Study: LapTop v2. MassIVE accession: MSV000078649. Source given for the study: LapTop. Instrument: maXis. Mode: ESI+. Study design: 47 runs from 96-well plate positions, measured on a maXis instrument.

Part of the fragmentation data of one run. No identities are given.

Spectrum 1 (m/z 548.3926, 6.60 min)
545.3500,1000 / 546.3432,757 / 192.1087,296 / 191.1040,282 / 283.1548,271 / 249.1047,268 / 209.1202,264 / 311.2534,239 / 509.3543,221 / 199.1234,218

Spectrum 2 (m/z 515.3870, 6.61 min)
513.3457,1000 / 245.1404,256 / 377.2016,204 / 333.1975,189 / 371.2928,158 / 513.4458,158 / 227.1361,147 / 313.2753,147 / 359.2437,143 / 188.1040,139

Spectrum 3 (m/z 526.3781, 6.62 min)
524.3796,1000 / 109.1064,721 / 227.1280,682 / 191.1788,674 / 524.3465,605 / 483.3558,589 / 149.1001,519 / 233.1144,519 / 523.3623,519 / 319.2316,512

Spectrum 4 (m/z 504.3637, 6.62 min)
293.2087,1000 / 233.1119,900 / 234.1231,682 / 501.3738,623 / 502.3138,582 / 501.3223,541 / 502.3661,541 / 235.1310,471 / 463.3188,447 / 177.1094,412

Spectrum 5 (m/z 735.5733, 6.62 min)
733.4490,1000 / 733.4952,852 / 731.4603,712 / 603.4004,641 / 211.0939,596 / 409.2919,590 / 547.3579,577 / 227.1287,564 / 249.1131,506 / 159.1189,494

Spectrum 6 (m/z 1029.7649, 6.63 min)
1027.6696,1000 / 1027.5782,669 / 125.0964,634 / 1015.6082,613 / 581.3731,500 / 1026.5931,458 / 248.2442,451 / 534.3668,451 / 615.4167,451 / 518.3473,444

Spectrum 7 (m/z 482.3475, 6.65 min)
480.3231,1000 / 479.3321,797 / 187.1462,790 / 199.1427,769 / 407.3270,667 / 189.1636,536 / 357.2339,536 / 479.2509,529 / 450.3388,515 / 423.3267,493

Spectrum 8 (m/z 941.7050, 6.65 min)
615.4198,1000 / 938.5730,580 / 939.5651,431 / 627.3865,385 / 559.4615,369 / 689.3896,369 / 457.2877,359 / 591.3623,359 / 493.3386,354 / 233.1108,349

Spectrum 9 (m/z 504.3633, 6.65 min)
273.1818,1000 / 502.3203,616 / 501.3206,422 / 233.1133,403 / 234.1220,362 / 502.3654,336 / 267.1256,313 / 501.3816,254 / 105.0710,228 / 288.2096,220

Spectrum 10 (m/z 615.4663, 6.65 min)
613.3964,1000 / 105.0669,729 / 249.1499,625 / 175.1484,583 / 612.4250,549 / 453.3457,486 / 221.1186,479 / 320.1927,472 / 58.0463,465 / 441.3298,452

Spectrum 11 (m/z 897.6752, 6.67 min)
895.5331,1000 / 894.5787,959 / 895.5782,769 / 539.3641,744 / 265.1428,653 / 159.1214,612 / 427.2048,612 / 875.5637,603 / 481.3112,595 / 121.1058,587

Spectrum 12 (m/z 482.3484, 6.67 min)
480.3440,1000 / 479.3328,627 / 479.2965,615 / 257.1902,416 / 121.1009,379 / 177.1861,373 / 229.1581,373 / 99.0449,366 / 338.1707,366 / 348.1794,360

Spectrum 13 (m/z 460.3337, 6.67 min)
457.3492,1000 / 229.2217,872 / 224.0946,654 / 169.1039,618 / 457.2963,572 / 424.1595,545 / 426.1810,518 / 458.3240,518 / 125.0964,509 / 218.9213,500

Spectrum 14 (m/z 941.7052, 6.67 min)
155.0540,1000 / 939.5790,924 / 939.6245,856 / 938.6112,779 / 427.2066,763 / 163.1095,754 / 125.0964,737 / 437.2581,627 / 447.2738,619 / 532.3672,593

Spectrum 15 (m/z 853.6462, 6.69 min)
851.5612,1000 / 850.5501,601 / 407.2394,595 / 184.0788,564 / 851.5065,534 / 511.3080,515 / 513.3527,503 / 275.2011,497 / 311.2623,491 / 319.1848,478

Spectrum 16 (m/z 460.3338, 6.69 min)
119.0842,1000 / 157.0913,857 / 189.1613,846 / 443.3559,670 / 221.7878,648 / 375.2004,637 / 455.2286,637 / 161.1272,626 / 319.2203,626 / 205.1944,615

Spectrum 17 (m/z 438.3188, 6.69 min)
435.3191,1000 / 95.0877,967 / 436.3062,933 / 435.2937,876 / 133.1032,810 / 307.2145,719 / 145.0968,663 / 105.0774,652 / 160.9833,652 / 426.6866,641

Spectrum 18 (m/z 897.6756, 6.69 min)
895.5963,1000 / 163.1147,752 / 245.1182,624 / 97.1014,617 / 893.6305,587 / 725.4460,541 / 895.6384,541 / 219.1393,519 / 345.2288,519 / 894.5096,511

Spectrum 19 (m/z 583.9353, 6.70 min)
582.3698,1000 / 581.4030,640 / 317.1769,604 / 157.0863,589 / 581.3558,487 / 315.1581,427 / 391.2970,345 / 405.2298,345 / 548.8552,325 / 181.0560,310

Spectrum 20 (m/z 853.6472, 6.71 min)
851.5317,1000 / 185.0748,596 / 850.5434,575 / 159.1165,541 / 510.4326,507 / 539.2999,466 / 850.5981,466 / 185.0943,452 / 554.2865,452 / 509.3268,445

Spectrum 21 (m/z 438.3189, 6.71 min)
435.3111,1000 / 436.3125,684 / 197.1312,386 / 413.2793,386 / 193.0842,380 / 195.1316,354 / 169.1074,348 / 257.1553,348 / 125.0610,342 / 335.7436,342

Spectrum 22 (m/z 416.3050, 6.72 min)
109.1023,1000 / 365.3049,952 / 413.3287,867 / 215.1756,759 / 383.3378,747 / 242.1983,711 / 151.0980,675 / 123.0411,663 / 72.9000,651 / 196.0939,651

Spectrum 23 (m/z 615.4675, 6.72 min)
317.1697,1000 / 583.3859,452 / 613.3926,440 / 613.4123,427 / 203.1400,366 / 318.1768,362 / 515.3414,289 / 612.3813,280 / 457.2629,263 / 557.3573,250

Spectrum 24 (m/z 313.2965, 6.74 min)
161.0962,1000 / 146.0725,413 / 162.1013,281 / 135.0451,279 / 105.0666,192 / 118.0825,165 / 147.0481,154 / 64.9426,149 / 168.1510,149 / 52.9254,132

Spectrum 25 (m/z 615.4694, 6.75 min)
613.4091,1000 / 554.4359,593 / 612.4000,506 / 153.0867,426 / 613.3721,420 / 161.1320,383 / 179.1956,383 / 289.1895,377 / 163.9715,370 / 502.3728,364

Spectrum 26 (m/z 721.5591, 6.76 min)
719.4660,1000 / 465.3259,321 / 718.4098,318 / 718.4713,283 / 397.3063,231 / 411.2898,220 / 715.5223,202 / 417.2254,196 / 421.2159,194 / 718.4925,194

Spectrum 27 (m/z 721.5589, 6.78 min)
719.4542,1000 / 719.4464,754 / 493.3121,418 / 465.2017,351 / 467.3401,310 / 494.3324,299

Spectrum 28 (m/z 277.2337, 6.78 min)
151.0634,1000 / 134.0599,601 / 150.0534,517 / 166.0858,470 / 152.0639,217 / 106.0661,206 / 99.9157,155 / 195.0203,144 / 117.0713,122 / 135.0665,117

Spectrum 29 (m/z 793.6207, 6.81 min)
791.4564,1000 / 465.3526,912 / 179.0678,871 / 184.0693,857 / 167.1057,756 / 465.3214,708 / 151.1090,667 / 208.1042,667 / 289.1830,660 / 789.5040,660

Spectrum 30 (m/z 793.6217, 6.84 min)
791.5120,1000 / 437.2904,860 / 523.2667,744 / 790.5125,729 / 436.3116,706 / 215.1349,698 / 431.2791,667 / 433.1526,659 / 150.1339,644 / 533.3404,620

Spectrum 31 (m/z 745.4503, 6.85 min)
384.1936,1000 / 385.1946,327 / 272.0698,109 / 743.4896,48 / 386.1981,40 / 402.1971,25 / 184.0728,25 / 387.1980,23 / 531.3536,21

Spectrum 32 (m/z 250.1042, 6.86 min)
203.0738,1000 / 176.0608,568 / 204.0809,490 / 178.0753,415 / 232.0771,359 / 177.0680,349 / 105.0323,328 / 151.0496,281 / 202.0653,162 / 169.0625,113

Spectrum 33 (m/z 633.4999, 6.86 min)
631.4165,1000 / 333.1687,801 / 317.1646,500 / 615.4408,381 / 223.1102,377 / 345.2061,364 / 630.4149,352 / 315.1570,339 / 189.1290,318 / 155.0987,292

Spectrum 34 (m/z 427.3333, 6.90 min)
425.2871,1000 / 301.1445,93 / 369.2932,64 / 70.0538,55 / 129.0708,50 / 223.1400,50 / 357.2281,50 / 125.1053,49 / 218.0013,47 / 243.1386,47

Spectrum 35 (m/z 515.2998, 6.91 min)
397.2706,1000 / 513.3463,586 / 142.9395,535 / 193.1171,484 / 134.1143,446 / 513.3589,446 / 250.0836,401 / 183.0950,363 / 481.3351,363 / 411.3047,350

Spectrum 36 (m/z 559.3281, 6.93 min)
439.3419,1000 / 557.3759,943 / 261.1428,770 / 479.3365,601 / 391.2788,568 / 142.9381,526 / 455.3272,507 / 262.1454,455 / 152.0380,441 / 263.1591,418

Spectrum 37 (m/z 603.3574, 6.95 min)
600.4534,1000 / 565.3442,453 / 601.4009,430 / 483.3674,352 / 307.1534,287 / 289.1749,274 / 563.3520,274 / 600.4044,270 / 349.2620,260 / 142.9360,247

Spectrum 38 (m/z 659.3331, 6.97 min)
657.4506,1000 / 657.3823,446 / 333.1609,399 / 487.3082,394 / 107.0877,352 / 656.4225,347 / 279.1552,337 / 545.3483,332 / 460.0952,321 / 169.1092,316

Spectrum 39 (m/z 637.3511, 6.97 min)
337.0236,1000 / 581.2395,546 / 635.4345,503 / 469.1065,452 / 147.1174,429 / 393.0893,425 / 526.1883,295 / 525.1733,255 / 175.0159,230 / 239.0494,228

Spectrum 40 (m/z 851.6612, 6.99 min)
849.5548,1000 / 307.1498,921 / 369.2979,891 / 277.2068,703 / 458.2838,693 / 225.0691,683 / 184.0712,654 / 459.2549,654 / 847.5431,654 / 449.3413,644

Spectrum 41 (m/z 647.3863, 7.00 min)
527.3898,1000 / 645.4443,922 / 528.3973,456 / 645.4045,377 / 347.2154,349 / 435.3134,342 / 142.9368,327 / 529.3491,324 / 644.4311,317 / 632.4398,313

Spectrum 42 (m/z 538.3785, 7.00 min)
535.3624,1000 / 536.3756,536 / 535.4031,402 / 536.3547,398 / 317.2264,332 / 536.3862,332 / 251.2360,263 / 309.2936,221 / 203.2334,211 / 338.2769,211

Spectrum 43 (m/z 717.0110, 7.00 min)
715.4727,1000 / 714.4635,468 / 713.4531,423 / 325.2701,244 / 417.2263,242 / 365.1332,213 / 648.3450,204 / 419.2419,190 / 399.2208,172 / 633.4604,172

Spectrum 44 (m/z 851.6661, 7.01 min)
848.5596,1000 / 849.5861,991 / 807.9722,982 / 849.5159,798 / 780.3985,772 / 508.2330,684 / 369.2571,667 / 159.0775,649 / 835.5299,597 / 433.7887,588

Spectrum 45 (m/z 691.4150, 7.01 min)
571.4202,1000 / 572.4246,717 / 689.4490,629 / 239.0901,427 / 142.9368,357 / 689.4943,357 / 687.4268,350 / 391.2780,339 / 631.3947,315 / 673.4150,280

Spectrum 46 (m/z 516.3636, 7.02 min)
513.3453,1000 / 514.3499,643 / 321.2416,510 / 193.1260,348 / 514.2924,324 / 457.3229,319 / 497.3742,319 / 288.9294,300 / 83.1165,281 / 377.3369,281

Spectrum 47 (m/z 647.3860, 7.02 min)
527.3892,1000 / 645.4352,740 / 159.1131,503 / 631.4305,486 / 267.1486,454 / 195.0647,438 / 335.1762,438 / 142.9403,421 / 621.7580,384 / 531.3618,368

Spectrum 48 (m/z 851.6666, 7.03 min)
849.5237,1000 / 331.2177,686 / 393.2265,650 / 451.3090,643 / 848.5515,643 / 184.0730,635 / 847.5221,621 / 849.0479,599 / 432.2786,540 / 849.5511,540

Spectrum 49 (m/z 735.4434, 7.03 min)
615.4426,1000 / 733.4874,671 / 731.4612,416 / 616.4532,364 / 184.0681,322 / 267.1265,315 / 535.3630,301 / 631.4390,297 / 326.2217,290 / 424.3010,290

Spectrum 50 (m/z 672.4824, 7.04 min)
669.4376,1000 / 670.4252,540 / 589.4317,477 / 367.2082,454 / 511.3638,449 / 425.3397,415 / 670.5003,375 / 169.0626,369 / 313.2787,363 / 605.4051,363

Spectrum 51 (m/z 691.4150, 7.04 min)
689.4652,1000 / 689.4484,899 / 571.4156,735 / 572.4164,564 / 365.1305,504 / 239.0868,369 / 621.3841,313 / 279.1538,306 / 317.1929,291 / 391.2408,287

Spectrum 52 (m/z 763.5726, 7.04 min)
760.5107,1000 / 761.4887,627 / 717.5574,582 / 717.5126,559 / 365.1469,545 / 549.3767,530 / 249.1915,522 / 417.2206,522 / 705.4200,485 / 489.3458,477

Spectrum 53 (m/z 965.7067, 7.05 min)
963.6558,1000 / 962.6547,597 / 963.5818,398 / 961.7068,358 / 135.1134,354 / 523.3715,354 / 227.1305,314 / 949.6068,314 / 455.3046,305 / 339.1846,292

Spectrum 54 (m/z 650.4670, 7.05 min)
647.4444,1000 / 648.4324,484 / 647.3354,339 / 281.1368,317 / 648.3458,315 / 211.0991,293 / 507.3552,285 / 267.1531,253 / 283.2665,204 / 465.3307,202

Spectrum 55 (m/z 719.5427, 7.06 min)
717.4780,1000 / 716.5020,854 / 419.2348,500 / 715.4645,478 / 663.4608,467 / 655.4091,446 / 464.2578,435 / 190.1306,408 / 347.2572,380 / 417.2316,380

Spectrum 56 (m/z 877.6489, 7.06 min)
873.5526,1000 / 875.5793,526 / 521.3402,509 / 171.1010,457 / 595.3229,434 / 596.3265,411 / 279.1605,399 / 874.5175,387 / 204.7673,382 / 316.1826,370

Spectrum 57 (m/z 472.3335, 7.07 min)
456.3481,1000 / 301.1836,979 / 469.3573,726 / 189.1065,716 / 313.2736,705 / 454.3335,705 / 347.2541,674 / 321.2448,642 / 470.3180,621 / 228.1315,600

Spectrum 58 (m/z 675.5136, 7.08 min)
347.2542,1000 / 673.4644,863 / 672.4348,742 / 673.4258,722 / 225.1110,520 / 419.2259,485 / 184.0758,480 / 135.1135,399 / 420.2291,374 / 519.2899,354

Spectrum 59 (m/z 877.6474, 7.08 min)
875.5645,1000 / 184.0732,797 / 621.3521,642 / 135.1158,588 / 368.2302,534 / 267.1228,527 / 551.3696,521 / 874.5458,521 / 596.3397,480 / 493.3616,466

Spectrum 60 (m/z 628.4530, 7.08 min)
625.4166,1000 / 626.3961,423 / 347.2603,395 / 625.4593,354 / 331.1777,350 / 626.4448,336 / 445.2661,327 / 357.2923,314 / 555.3746,300 / 439.3555,295

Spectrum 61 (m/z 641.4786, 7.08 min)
606.3915,1000 / 639.4316,803 / 638.4158,550 / 317.1676,446 / 607.3952,263 / 275.2021,253 / 343.1952,253 / 437.3370,253 / 195.1002,249 / 466.3330,246

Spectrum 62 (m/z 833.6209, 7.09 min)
831.5072,1000 / 333.1690,870 / 831.5353,855 / 831.4948,826 / 451.2657,616 / 537.2929,616 / 831.5502,602 / 507.3537,594 / 623.3810,565 / 829.5544,565

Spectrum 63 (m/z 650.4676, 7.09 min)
647.4597,1000 / 648.4570,580 / 648.4207,380 / 349.1978,229 / 647.3788,180 / 591.4078,176 / 283.2683,174 / 531.3265,172 / 603.8552,157 / 321.1986,155

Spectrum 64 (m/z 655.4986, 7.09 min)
653.4409,1000 / 287.1750,688 / 652.4786,652 / 359.1859,574 / 157.0812,567 / 317.1729,560 / 637.4390,560 / 227.0875,532 / 652.4353,525 / 511.3295,518

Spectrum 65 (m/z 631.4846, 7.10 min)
629.4084,1000 / 628.4042,867 / 628.9081,484 / 333.1671,450 / 375.2018,331 / 317.1711,221 / 334.1663,215 / 449.2979,212 / 307.1748,210 / 283.2155,201

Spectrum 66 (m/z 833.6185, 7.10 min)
184.0753,1000 / 831.5422,944 / 831.5627,780 / 301.2127,503 / 383.2475,497 / 313.2704,472 / 447.2679,459 / 509.3543,428 / 433.3281,421 / 383.2046,415

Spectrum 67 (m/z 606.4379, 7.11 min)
603.4308,1000 / 283.2646,409 / 604.4476,383 / 604.4064,380 / 602.8907,258 / 184.0716,237 / 365.1326,229 / 305.1676,216 / 149.1295,185 / 447.3110,177

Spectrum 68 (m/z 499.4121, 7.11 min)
189.1624,1000 / 175.1501,732 / 147.1170,565 / 191.1777,521 / 497.3497,417 / 119.0861,357 / 109.1009,317 / 149.1308,302 / 133.1024,297 / 173.1310,279

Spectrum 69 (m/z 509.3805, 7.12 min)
507.3229,1000 / 197.0798,946 / 314.2785,633 / 506.3492,524 / 313.2749,483 / 122.0462,395 / 217.1159,381 / 62.8871,367 / 169.0860,367 / 95.0238,354

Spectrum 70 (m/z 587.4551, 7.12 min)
584.3802,1000 / 584.8819,993 / 585.3819,672 / 331.1708,277 / 319.2003,231 / 585.8965,221 / 261.1439,208 / 361.1669,167 / 317.1756,159 / 302.2384,156

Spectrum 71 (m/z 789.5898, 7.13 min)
786.0522,1000 / 785.5544,907 / 786.5432,718 / 507.2822,456 / 787.5035,452 / 785.4800,347 / 321.1614,335 / 785.5101,302 / 105.0732,298 / 184.0761,290

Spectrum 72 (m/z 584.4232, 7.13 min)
581.3969,1000 / 582.4083,1000 / 261.1517,942 / 205.1943,865 / 291.1954,789 / 455.3302,789 / 283.2559,721 / 451.3291,683 / 331.1827,625 / 317.1654,577

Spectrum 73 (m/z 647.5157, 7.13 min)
645.4351,1000 / 644.4807,572 / 278.1713,504 / 361.2395,504 / 373.2115,496 / 275.1647,489 / 644.3904,489 / 181.0934,474 / 591.3152,474 / 275.2043,444

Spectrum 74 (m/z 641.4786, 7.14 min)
639.4575,1000 / 638.4514,674 / 637.3921,469 / 195.1038,344 / 345.2000,326 / 317.1707,315 / 639.3789,308 / 281.1763,304 / 606.9028,267 / 401.3081,260

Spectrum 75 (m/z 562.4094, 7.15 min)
559.4170,1000 / 560.4180,603 / 560.3470,122 / 261.1425,106 / 219.1008,72 / 207.1422,71 / 350.2712,68 / 283.2651,66 / 243.2069,57 / 266.1615,57

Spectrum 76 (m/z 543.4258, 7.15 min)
541.3671,1000 / 540.8492,947 / 540.3575,818 / 333.2412,757 / 540.4328,545 / 277.1141,515 / 527.3869,492 / 157.9049,454 / 205.0404,432 / 231.1266,432

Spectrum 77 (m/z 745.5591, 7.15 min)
743.4916,1000 / 445.2491,856 / 109.1050,784 / 743.4265,529 / 463.2541,503 / 231.1720,497 / 375.2093,484 / 503.3673,471 / 423.2399,464 / 446.3155,464

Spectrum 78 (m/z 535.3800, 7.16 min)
533.3401,1000 / 532.3476,885 / 211.0926,673 / 477.3277,635 / 371.9100,596 / 401.3596,558 / 183.0978,548 / 257.2093,519 / 175.1143,510 / 475.3190,510

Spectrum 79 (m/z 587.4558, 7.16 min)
584.3804,1000 / 585.3988,695 / 261.1581,482 / 155.1010,315 / 145.1025,287 / 361.3102,273 / 173.0939,269 / 290.1780,269 / 294.1788,269 / 584.8800,269

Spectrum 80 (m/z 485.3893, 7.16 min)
231.1226,1000 / 483.2973,702 / 109.1025,629 / 313.2708,616 / 133.1000,596 / 147.1133,576 / 119.0870,556 / 425.3350,549 / 293.2122,457 / 213.1141,444

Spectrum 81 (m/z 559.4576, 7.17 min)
301.2112,1000 / 557.3887,517 / 302.2206,209 / 347.2450,201 / 489.3064,194 / 233.1129,186 / 403.2887,183 / 261.1405,181 / 556.4202,168 / 219.1420,165

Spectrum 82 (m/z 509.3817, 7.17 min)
507.3270,1000 / 197.0777,923 / 507.3683,699 / 313.2728,524 / 257.2511,499 / 506.3549,346 / 491.3517,301 / 285.2335,288 / 203.1814,275 / 251.1307,262

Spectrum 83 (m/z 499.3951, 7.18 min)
497.3441,1000 / 289.1731,771 / 496.3649,771 / 497.3048,708 / 91.0553,677 / 457.3182,656 / 151.1040,635 / 295.1689,635 / 175.1118,615 / 306.2619,604

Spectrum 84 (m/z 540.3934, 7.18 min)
537.3717,1000 / 538.3711,788 / 408.3942,650 / 313.2809,474 / 173.1386,433 / 245.1461,429 / 497.3613,419 / 279.1871,396 / 521.4019,364 / 465.3193,345

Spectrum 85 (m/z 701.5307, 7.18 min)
699.4750,1000 / 401.2278,759 / 699.4412,559 / 385.2396,351 / 233.0825,301 / 698.4719,289 / 529.3437,244 / 279.1385,236 / 403.2439,236 / 509.3594,228

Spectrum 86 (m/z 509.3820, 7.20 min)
507.3328,1000 / 507.3630,733 / 319.2240,680 / 257.2474,643 / 506.3494,444 / 159.1190,391 / 119.0874,290 / 445.3270,278 / 239.2323,260 / 195.0954,244

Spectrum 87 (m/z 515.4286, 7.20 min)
257.2489,1000 / 513.3549,640 / 239.2372,402 / 248.1322,203 / 191.1791,162 / 497.3535,159 / 319.2226,155 / 266.1291,152 / 258.2419,148 / 387.2672,136

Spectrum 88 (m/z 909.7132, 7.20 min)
905.5684,1000 / 481.3431,672 / 907.5819,642 / 906.6122,566 / 571.3510,442 / 465.3181,425 / 387.2393,383 / 463.3474,374 / 429.3650,366 / 548.3237,353

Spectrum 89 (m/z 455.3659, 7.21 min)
319.2270,1000 / 313.2760,804 / 107.0865,753 / 252.0625,690 / 257.2253,670 / 109.1043,598 / 165.1629,588 / 214.1168,567 / 173.1437,536 / 205.1002,526

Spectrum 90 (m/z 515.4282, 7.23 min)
513.3663,1000 / 495.3811,486 / 347.2631,475 / 325.2594,414 / 95.0858,337 / 142.0774,326 / 164.0019,304 / 202.1375,304 / 109.0959,293 / 195.0945,293

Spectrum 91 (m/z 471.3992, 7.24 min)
185.0049,1000 / 195.0952,1000 / 215.1450,984 / 469.8795,936 / 191.1847,887 / 265.1111,871 / 119.0861,855 / 121.1030,838 / 172.0750,838 / 340.0014,838

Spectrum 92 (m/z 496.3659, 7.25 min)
481.3313,1000 / 437.3659,945 / 483.3746,836 / 479.3322,780 / 240.2541,759 / 240.0970,693 / 457.3295,670 / 167.1056,637 / 183.1003,627 / 494.3445,616

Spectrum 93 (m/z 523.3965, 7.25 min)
211.0932,1000 / 313.2715,732 / 521.3469,635 / 267.1198,167 / 151.0733,163 / 209.0792,152 / 117.0891,127 / 173.1312,121 / 314.2778,115 / 335.2588,103

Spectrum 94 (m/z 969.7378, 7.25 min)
421.2875,1000 / 524.3566,808 / 965.7057,756 / 967.5974,622 / 567.3932,512 / 602.3649,454 / 383.3133,436 / 422.2995,436 / 429.2538,436 / 567.3583,424

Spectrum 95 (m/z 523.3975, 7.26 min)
521.3441,1000 / 211.0939,889 / 313.2705,506 / 209.0803,291 / 314.2769,287 / 201.1669,209 / 212.1018,182 / 265.1010,176 / 171.1044,142 / 268.1230,132

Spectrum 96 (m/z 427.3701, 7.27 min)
425.3330,1000 / 193.0922,650 / 215.1887,570 / 287.2449,530 / 107.0874,510 / 162.1355,510 / 93.0670,500 / 206.1122,500 / 137.1294,470 / 149.1048,470

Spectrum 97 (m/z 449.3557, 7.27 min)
201.1631,1000 / 187.1483,776 / 121.1033,328 / 447.3445,323 / 123.0807,307 / 145.0996,292 / 160.1212,286 / 89.0905,266 / 105.0695,266 / 199.1518,250

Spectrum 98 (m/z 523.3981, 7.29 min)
521.3442,1000 / 211.0947,481 / 313.2749,279 / 209.0772,274 / 267.1181,182 / 265.1056,111 / 105.0689,97 / 267.1524,88 / 212.0975,81 / 257.2452,70

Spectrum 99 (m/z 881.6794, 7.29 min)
523.3594,1000 / 879.5619,535 / 449.3263,478 / 878.5768,438 / 465.3186,434 / 877.6108,360 / 545.3450,346 / 483.3692,329 / 585.3058,316 / 519.3132,311

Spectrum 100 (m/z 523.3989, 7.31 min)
521.3447,1000 / 211.0968,272 / 313.2740,140 / 209.0788,132 / 267.1235,131 / 314.2743,84 / 252.7637,74 / 245.1769,71 / 444.0663,71 / 210.1008,70

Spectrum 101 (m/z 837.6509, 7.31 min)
835.5635,1000 / 523.3585,758 / 109.1022,681 / 373.2418,673 / 835.5118,646 / 455.2829,603 / 630.4476,586 / 495.3412,569 / 834.5521,560 / 545.3273,552

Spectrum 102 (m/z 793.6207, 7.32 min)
791.5220,1000 / 184.0703,562 / 450.3378,549 / 790.5310,488 / 435.3376,475 / 789.5040,463 / 373.2225,451 / 483.2727,420 / 499.2605,408 / 338.1450,383

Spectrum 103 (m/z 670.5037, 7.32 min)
667.4237,1000 / 667.4659,787 / 401.2284,556 / 668.4493,521 / 387.2520,360 / 668.3968,304 / 229.0994,262 / 233.0866,241 / 481.3490,224 / 634.4284,224

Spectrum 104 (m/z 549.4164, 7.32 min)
211.0904,1000 / 339.2908,560 / 547.3527,423 / 209.0778,327 / 145.1029,289 / 340.2802,249 / 105.0711,244 / 212.1124,236 / 267.1219,236 / 531.3703,193

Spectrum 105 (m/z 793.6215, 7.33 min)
791.5195,1000 / 491.2935,726 / 790.5256,726 / 373.2284,690 / 184.0720,664 / 611.4745,628 / 93.0720,619 / 437.2975,602 / 185.0727,593 / 681.9122,566

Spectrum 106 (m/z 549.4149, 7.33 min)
547.3561,1000 / 211.0958,350 / 233.1080,215 / 361.2799,186 / 145.1062,161 / 212.1089,156 / 463.3207,139 / 165.1296,137 / 219.7724,137 / 268.1311,137

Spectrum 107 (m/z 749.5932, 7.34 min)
747.4909,1000 / 747.5333,578 / 447.2593,537 / 417.2767,393 / 219.1832,329 / 505.3382,315 / 495.5190,310 / 667.3807,305 / 419.2339,301 / 746.5178,292

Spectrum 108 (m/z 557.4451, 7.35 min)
555.3867,1000 / 233.1105,240 / 240.9823,118 / 233.0564,116 / 105.0752,114 / 151.1027,114 / 351.3181,112 / 411.3165,112 / 261.1389,110 / 227.1742,107

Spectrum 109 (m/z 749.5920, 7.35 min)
747.5220,1000 / 401.2333,610 / 746.5143,569 / 745.5463,468 / 747.5032,422 / 493.3047,404 / 281.1386,395 / 402.2360,395 / 746.4882,395 / 745.4688,385

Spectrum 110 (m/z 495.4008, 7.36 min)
339.2829,1000 / 493.3424,978 / 239.1174,744 / 382.2776,722 / 492.3273,700 / 183.1024,678 / 313.2755,667 / 275.1217,656 / 381.2760,656 / 279.2264,644

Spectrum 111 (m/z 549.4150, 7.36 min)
547.3569,1000 / 209.0773,461 / 219.0917,306 / 211.0902,296 / 546.3528,276 / 267.1294,227 / 533.3780,204 / 155.0142,197 / 155.1058,197 / 201.1266,181

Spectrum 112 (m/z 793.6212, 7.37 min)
789.5186,1000 / 791.5177,936 / 449.3249,830 / 450.3334,587 / 790.5458,439 / 727.4701,428 / 184.0715,402 / 485.2494,376 / 611.4584,349 / 485.3072,328

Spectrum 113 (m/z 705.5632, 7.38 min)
703.4935,1000 / 179.0738,626 / 699.3847,568 / 119.0860,516

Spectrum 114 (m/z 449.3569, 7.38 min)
447.3424,1000 / 123.0453,734 / 200.0087,684 / 201.1323,658 / 435.3512,645 / 174.0999,633 / 190.1715,620 / 234.0895,608 / 327.0785,608 / 330.2275,608

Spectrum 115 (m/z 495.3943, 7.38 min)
493.3806,1000 / 381.2778,958 / 297.2287,806 / 229.1475,750 / 159.1163,708 / 406.9521,708 / 275.1246,694 / 329.2056,694 / 493.3523,666 / 276.1580,653

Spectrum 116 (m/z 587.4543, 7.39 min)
529.3981,1000 / 549.3611,883 / 411.3565,639 / 584.4213,546 / 383.3283,483 / 333.1686,465 / 351.2784,465 / 105.0751,447 / 133.1052,384 / 201.1662,384

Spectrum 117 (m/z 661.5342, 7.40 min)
659.4369,1000 / 333.1676,645

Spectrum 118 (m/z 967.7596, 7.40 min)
449.3234,1000 / 455.3507,492 / 450.3224,424 / 451.3302,370 / 965.6282,255 / 395.3247,225 / 187.1421,212 / 485.2385,199 / 965.7240,186 / 563.3802,173
